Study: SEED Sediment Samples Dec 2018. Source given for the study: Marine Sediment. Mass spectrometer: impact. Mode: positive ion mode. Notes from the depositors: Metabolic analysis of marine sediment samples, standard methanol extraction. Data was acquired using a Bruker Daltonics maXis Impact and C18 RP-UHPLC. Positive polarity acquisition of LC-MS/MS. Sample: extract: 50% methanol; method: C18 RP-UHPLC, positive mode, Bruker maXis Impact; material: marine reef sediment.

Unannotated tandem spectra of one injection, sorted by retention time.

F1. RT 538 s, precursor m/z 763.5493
763.5490	100
226.9487	15
730.9809	7
739.4581	6
730.4772	5
216.9211	4
739.7914	4
761.5243	3
158.9636	3
740.1317	3
218.9162	2
740.4705	2
200.9490	2
352.8916	2
430.9117	2
336.9290	2
362.9263	2
307.2564	2
90.9770	1
140.0644	1
760.4660	1
731.4792	1

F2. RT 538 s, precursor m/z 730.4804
730.4813	100
728.4888	23
710.4373	18
226.9513	16
320.8640	14
158.9635	11
200.9517	10
698.4432	10
710.7682	9
727.4741	9
603.3632	8
710.1071	8
698.9534	8
456.8351	7
388.8431	6
727.9800	6
711.1134	6
697.4419	5
252.8710	5
697.9417	5
326.9032	5

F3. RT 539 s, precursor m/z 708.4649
708.4644	100
200.9510	13
706.4400	11
90.9765	10
676.4297	10
685.4310	8
158.9626	7
226.9498	6
706.9429	5
378.9173	5
368.8820	4

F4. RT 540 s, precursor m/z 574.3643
574.3660	100
571.4192	29
200.9514	24
571.3600	20
252.8741	19
184.8894	15
242.8448	15
571.8497	15
310.8302	14
572.3610	10
572.4174	9

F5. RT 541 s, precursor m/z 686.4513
686.4526	100
684.4299	9
666.0795	9
666.4147	9
683.4146	9
158.9635	8
226.9476	8
216.9215	7
218.9149	7
559.3503	6
666.7529	6
684.9357	5
485.2986	5
227.2006	4
308.2599	4

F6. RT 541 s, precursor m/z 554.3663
552.3528	100
552.8522	65
554.3695	41
551.6264	19
216.9207	11
226.9473	9
90.9762	9
158.9630	8
552.6291	6
239.2809	5
184.8864	4
218.9150	4
284.8189	4

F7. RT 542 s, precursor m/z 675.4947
675.4950	100
200.9506	42
336.9254	12
226.9493	5
642.4216	5
672.4362	5
404.9112	4
673.4578	4
651.7368	4
216.9196	4
307.2567	4
673.4186	3
158.9638	3
642.9300	3
64.9782	3
184.8881	3
627.0604	3
227.1961	3
672.9173	2

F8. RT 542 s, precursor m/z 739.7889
739.7896	100
200.9516	8
695.7565	8
640.3745	7
640.0355	6
708.9670	5
695.4361	4
640.6975	4
708.4615	4
226.9464	4
307.2607	3
158.9624	3
709.4525	3
641.0447	3
696.4316	2
696.1068	2
736.9569	2
404.9093	2
321.2314	2
336.9261	2
725.4471	2
629.4364	2

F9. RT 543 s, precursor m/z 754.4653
754.4656	100
752.4847	32
710.4357	22
751.4748	22
710.1042	17
200.9487	12
655.0513	11
751.9871	10
226.9497	9
710.7715	8
158.9635	7
711.1025	5
216.9242	5
453.3142	4
218.9167	4
545.6052	4
655.7142	4
695.7566	4
739.4534	4
720.9746	4
280.8884	4
752.8127	3

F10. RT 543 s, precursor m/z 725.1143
725.1138	100
625.6965	11
226.9495	5
158.9614	4
200.9467	4
681.0890	4
625.3641	4
680.7472	3
626.3699	3
497.3408	3
626.0303	3
320.8589	3
721.9675	3
89.0583	2
90.9783	2
722.7863	2
681.7620	2
723.4445	2
216.9230	2
252.8713	2
690.3790	2

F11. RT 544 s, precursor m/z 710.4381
710.4392	100
708.4591	20
200.9493	13
707.4523	12
611.0236	9
610.6956	8
666.0753	6
707.9557	5
252.8754	4
174.9525	4
611.6912	4
497.3336	4
706.9407	3
307.2599	3
676.4290	3
158.9610	3
611.3511	2
226.9501	2
378.9080	2
666.7558	2
310.9213	2
218.9181	2

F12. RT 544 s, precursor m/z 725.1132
725.1127	100
680.7508	10
625.3646	9
681.0854	8
226.9485	7
723.4505	5
625.7018	4
722.4517	4
388.8442	4
307.2607	3
497.3382	3
710.1068	3
320.8630	3
200.9501	3
541.3647	2
252.8722	2
681.4194	2
216.9223	2
585.3909	2
352.9026	2
721.9592	2
218.9186	2

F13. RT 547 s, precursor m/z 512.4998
256.2612	100
512.4976	74
283.2607	69
257.2656	18
284.2637	15
228.2287	8
274.2708	7
184.8854	6
311.2907	5

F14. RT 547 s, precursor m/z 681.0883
681.0870	100
226.9488	9
679.4329	7
497.3416	7
216.9192	7
453.3111	5
541.3647	5
636.7259	5
158.9632	4
637.0599	3
498.3402	3
581.6832	3
581.3353	3
678.4254	3
90.9764	3
678.9207	2

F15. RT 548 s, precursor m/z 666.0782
666.0765	100
664.4356	73
663.4208	63
200.9500	38
663.9301	27
226.9471	22
662.9281	17
158.9617	16
311.2930	12
497.3423	11
541.3676	10
632.4048	9
307.2642	7
462.8777	7
453.3153	7
566.9968	7
662.4205	6
632.9138	6
128.9498	5
495.2586	5
394.8784	5

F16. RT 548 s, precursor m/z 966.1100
966.1110	100
226.9482	8
816.4948	5
900.0762	5
899.5636	3
816.9951	3
488.8780	3
352.9064	3
158.9606	2
900.5773	2
901.0709	2
200.9518	2
90.9775	1
963.6339	1
556.8797	1
962.6198	1
216.9210	1
556.7784	1
817.4967	1
624.8474	1
308.2637	1
420.9035	1

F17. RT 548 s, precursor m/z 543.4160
543.4171	100
200.9501	10
64.9772	2
252.8745	1
158.9609	1
90.9753	1
294.8642	1
311.2948	1
540.5479	1
256.2615	1
226.9490	1
226.8710	1
336.9175	1
320.8593	1
284.2919	1
346.7900	1

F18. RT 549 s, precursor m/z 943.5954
943.5954	100
226.9471	7
200.9528	5
794.4763	4
877.5626	4
878.0583	3
794.9728	3
336.9228	2
307.2590	2
878.5770	1
472.9005	1
378.9111	1
906.5807	1
941.5869	1
158.9608	1
404.9069	1
294.9389	1
907.0764	1
879.0601	1
795.9813	1

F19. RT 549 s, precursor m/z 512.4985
256.2614	100
512.4984	89
283.2606	77
284.2641	22
274.2700	13
228.2294	10
311.2912	10
257.2635	10
90.9749	5
88.0748	5
229.2341	4
102.0893	4

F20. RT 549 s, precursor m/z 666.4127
664.4362	100
666.4092	96
200.9502	43
663.4235	38
226.9514	15
158.9605	13
622.0605	10
326.8970	10
311.2880	10
662.9208	10
336.9205	9
622.3835	7
641.7289	7
497.3457	6
140.0658	6
347.7807	6
453.3240	6
184.8876	6
622.7248	5

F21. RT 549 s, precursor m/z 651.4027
651.4031	100
497.3439	24
619.3950	23
252.8750	15
619.8901	11
320.8588	10
184.8848	10
226.9483	10
158.9636	10
310.9178	8
649.4005	7
378.9098	7
453.3084	7
174.9511	7
216.9213	7
607.7178	6
627.3888	6
446.8017	6
498.3452	6
627.0529	6
626.7243	6

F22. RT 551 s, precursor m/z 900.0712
900.0707	100
226.9485	9
750.4435	6
750.9438	5
200.9494	5
833.5312	5
216.9225	4
352.9108	4
751.4470	3
834.0413	3
863.5545	3
158.9623	3
307.2586	3
90.9756	2
420.8900	2
834.5424	2
556.8654	2
362.9122	2
862.5534	2
422.8839	2
488.8810	1
310.9268	1

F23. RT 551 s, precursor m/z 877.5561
877.5568	100
226.9486	6
728.4314	6
728.9399	6
200.9504	4
729.4363	3
336.9283	2
158.9618	2
840.5372	2
841.0377	2
811.5131	2
307.2612	2
404.9125	2
608.8776	1
504.8560	1
218.9164	1
90.9764	1
875.5989	1
472.8989	1
216.9200	1
730.4410	1
368.8870	1

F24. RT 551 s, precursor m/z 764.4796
764.4818	100
226.9484	46
762.7971	34
158.9611	24
216.9191	19
200.9482	10
731.4881	10
730.4636	10
762.4626	8
352.8984	7
762.9569	6
90.9762	6
218.9185	5
307.2590	5
420.8765	5
761.4825	5

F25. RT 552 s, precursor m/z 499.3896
499.3899	100
158.9612	20
226.9483	16
184.8854	12
90.9763	9
252.8733	3

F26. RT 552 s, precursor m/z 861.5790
861.5779	100
226.9494	5
833.5320	3
158.9620	2
834.0362	2
200.9532	2
336.9226	1
320.8606	1
859.5582	1
858.0430	1
90.9772	1
388.8401	1
396.8777	1
456.8327	1
140.0650	1
524.8065	1
216.9205	1
294.9353	1
859.5067	1
796.5023	1
250.8761	1
797.0104	1

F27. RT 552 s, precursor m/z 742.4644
742.4644	100
200.9484	31
719.1087	13
336.9216	13
226.9469	12
718.7730	10
719.4387	9
404.9076	8
719.7769	7
708.4518	7
158.9628	6
708.9644	4
739.4405	3
404.8319	3
174.9507	3
709.4504	3
707.4489	3
216.9202	2
307.2638	2
294.9400	2
706.4303	2
218.9164	2

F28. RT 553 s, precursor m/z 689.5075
689.5080	100
686.9491	76
686.4454	70
226.9487	31
687.4542	28
216.9203	22
158.9624	15
687.9462	13
685.9430	6
280.8901	6
90.9747	4
352.8929	4
659.4349	4

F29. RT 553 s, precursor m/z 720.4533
720.4516	100
718.7703	10
227.1988	2
200.9488	2
378.9089	2
310.9247	2
226.9509	2
242.9391	1
683.4196	1
446.8029	1
174.9510	1
158.9630	1
686.9451	1
683.9139	1
686.4465	1
252.8720	1
320.8599	1
700.4256	1
310.8290	1
684.9248	1
90.9764	1
687.4435	1

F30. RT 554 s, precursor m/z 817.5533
817.5522	100
158.9629	1
216.9185	1
226.9496	1
378.9087	1

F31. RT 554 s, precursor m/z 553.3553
553.3533	100
550.6194	85
551.6256	40
216.9209	14
158.9606	10
184.8866	10
90.9752	9
226.9464	7
200.9466	7
298.3561	5
80.9491	5

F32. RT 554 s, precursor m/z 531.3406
531.3433	100
200.9492	23
158.9631	5
529.3096	4
190.9215	4
256.2607	4
528.3867	4

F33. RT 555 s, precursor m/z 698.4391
698.4391	100
226.9488	5
227.1952	2
200.9474	1
158.9609	1
90.9749	1
661.4023	1
664.4356	1
675.0820	1
362.9201	1
430.8292	1
226.8765	1
598.3593	1
190.9224	1
294.8586	1
664.9436	1
228.1988	1

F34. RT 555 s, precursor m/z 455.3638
455.3632	100
184.8856	14
252.8675	4

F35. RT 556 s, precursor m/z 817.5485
817.5455	100
226.9466	49
216.9194	45
200.9490	28
310.9254	22
158.9612	18
752.9733	15
792.4787	15
218.9168	14
815.5011	12
342.8637	10
446.9045	10
410.8466	9
206.9046	9
815.0057	9
647.3844	9
816.0346	8
750.6305	8
378.9126	8

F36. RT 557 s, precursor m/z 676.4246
676.4238	100
200.9482	6
674.7393	3
227.1954	2
336.9205	2
656.4021	1
226.9473	1
158.9609	1
656.0657	1

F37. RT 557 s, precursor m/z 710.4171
708.4563	100
676.4252	70
676.9265	45
677.4278	22
200.9485	14
677.9241	10
689.4150	10
707.4406	9
689.7583	8
690.0878	7
226.9494	6
174.9506	5

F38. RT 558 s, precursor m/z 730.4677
704.7668	100
200.9483	89
320.8573	84
704.4249	69
226.9453	57
252.8736	55
388.8439	42
705.4286	36
705.0924	34
727.9534	31
728.4686	29
727.4714	28
698.9413	26
362.9203	25
346.7842	23
184.8876	22
689.7440	21
216.9154	19
690.0905	18

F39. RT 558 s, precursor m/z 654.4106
654.4103	100
227.1954	2
228.1974	1

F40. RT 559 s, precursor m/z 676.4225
200.9487	100
676.4220	71
674.7410	50
336.9200	26
226.9494	10
673.4056	9
656.0695	6
307.2585	6
128.9522	5
404.9023	5
264.9285	4
158.9612	4

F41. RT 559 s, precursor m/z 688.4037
654.4105	100
654.9101	90
686.4420	61
655.4128	38
226.9471	16
655.9169	8
685.4306	8
158.9600	7
216.9190	7

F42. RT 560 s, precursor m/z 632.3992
632.3989	100
227.1962	2
226.9483	1
612.0471	1
158.9611	1

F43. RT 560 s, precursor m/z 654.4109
654.4094	100
200.9478	7
226.9466	6
216.9189	6
252.8694	6
227.1969	5
612.7016	4
613.0426	4
158.9615	4
346.7808	3
320.8568	3
184.8848	3
651.4146	3
651.9247	3
378.9098	3
174.9526	3
312.8250	3
630.7222	3

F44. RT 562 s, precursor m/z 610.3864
610.3861	100
200.9487	2
227.1967	2

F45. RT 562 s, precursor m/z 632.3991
632.3994	100
226.9476	7
158.9616	4
362.8438	2
227.1958	1
629.4051	1
294.8601	1
200.9452	1
226.8704	1
294.9316	1
362.9131	1
630.7125	1
90.9750	1
184.8889	1
612.0366	1

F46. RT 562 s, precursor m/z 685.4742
685.4738	100
216.9188	2
226.9492	2
158.9621	2
660.3979	2
218.9166	1
660.7443	1
359.0201	1
355.0621	1
429.0966	1
200.9465	1
352.8934	1
660.0663	1
661.0814	1
683.4196	1
206.8895	1
583.3721	1

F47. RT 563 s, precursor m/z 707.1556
707.1571	100
200.9488	8
676.4234	7
226.9463	4
610.8921	4
610.3816	4
232.9019	3
704.1018	3
704.4310	3
676.9324	2
90.9766	2
705.4327	1
158.9612	1
611.3864	1
242.8412	1
689.7497	1
310.8312	1
336.9183	1

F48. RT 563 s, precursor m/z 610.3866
610.3864	100
200.9485	5
227.1977	1

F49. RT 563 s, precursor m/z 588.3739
588.3734	100
227.1962	2
568.0200	1

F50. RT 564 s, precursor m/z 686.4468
686.4465	100
588.3719	72
588.8818	34
226.9473	18
589.3776	15
654.4089	14
216.9218	13
654.9231	13
655.4126	12
684.4398	12
684.9299	10
218.9153	8
200.9470	7
158.9595	6
80.9475	5

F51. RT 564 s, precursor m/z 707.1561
707.1560	100
200.9486	27
226.9493	19
588.3829	11
158.9610	10
90.9772	10
588.8778	8
336.9202	8
216.9191	7
232.9071	7
368.8817	6
128.9504	5
307.2628	5
704.4496	4
705.4144	3
311.8291	3
436.8614	3
174.9494	3

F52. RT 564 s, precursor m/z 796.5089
796.5081	100
647.3879	9
647.8865	6
226.9480	5
320.8592	4
793.4918	4
388.8408	3
200.9504	3
158.9647	3
456.8284	3
307.2575	3
216.9184	2
793.8117	2
90.9751	2
588.3695	2
648.4000	1
673.4455	1
793.1496	1
588.8786	1
420.8990	1

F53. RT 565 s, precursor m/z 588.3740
588.3735	100
227.1973	1

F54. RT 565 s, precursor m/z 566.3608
566.3607	100
226.9471	1
227.1969	1
158.9610	1

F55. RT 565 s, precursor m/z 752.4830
752.4820	100
603.3608	17
603.8656	11
604.3657	5
226.9491	3
216.9186	2
604.8682	2
158.9595	1
307.2608	1
750.4832	1

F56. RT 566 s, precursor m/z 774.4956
774.4957	100
226.9480	14
200.9485	8
158.9609	5
625.8837	3
336.9227	2
368.8785	2
227.9503	2
625.3802	2
772.0003	2
307.2592	2
378.9055	2
585.3844	2
566.8607	2
497.3371	2
453.3031	2
310.9251	1
90.9748	1
320.8620	1
567.3783	1
708.9617	1
242.9333	1

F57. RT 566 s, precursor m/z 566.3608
566.3606	100
227.1963	1
226.9473	1
158.9609	1

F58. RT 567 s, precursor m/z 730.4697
730.4694	100
581.3486	17
581.8484	11
226.9482	4
320.8585	3
582.3490	3
200.9436	2
90.9756	2
582.8537	1
388.8430	1
321.2345	1
580.3298	1
566.8610	1
456.8398	1
673.4438	1
252.8762	1
686.4275	1
322.8579	1
727.4576	1
174.9488	1
566.3638	1
711.7834	1

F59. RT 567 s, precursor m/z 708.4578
708.4565	100
559.3355	16
559.8380	15
560.3383	4
200.9477	4
560.8402	2
226.9484	2
336.9212	1
544.3493	1
216.9162	1
184.8858	1

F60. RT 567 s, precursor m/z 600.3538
597.4240	100
566.3593	48
598.4277	41
200.9481	39
566.8618	38
567.3589	12
226.9476	10
158.9612	9
90.9750	6
567.8638	6
190.9232	4

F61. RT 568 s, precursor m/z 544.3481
544.3474	100
227.1958	1

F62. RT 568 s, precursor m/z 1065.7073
1065.7070	100
226.9465	1

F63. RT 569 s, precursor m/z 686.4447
686.4444	100
537.3238	19
537.8246	11
538.3248	4
544.3472	2
216.9214	2
218.9113	1
226.9460	1
683.4381	1
200.9472	1
158.9622	1
538.8357	1
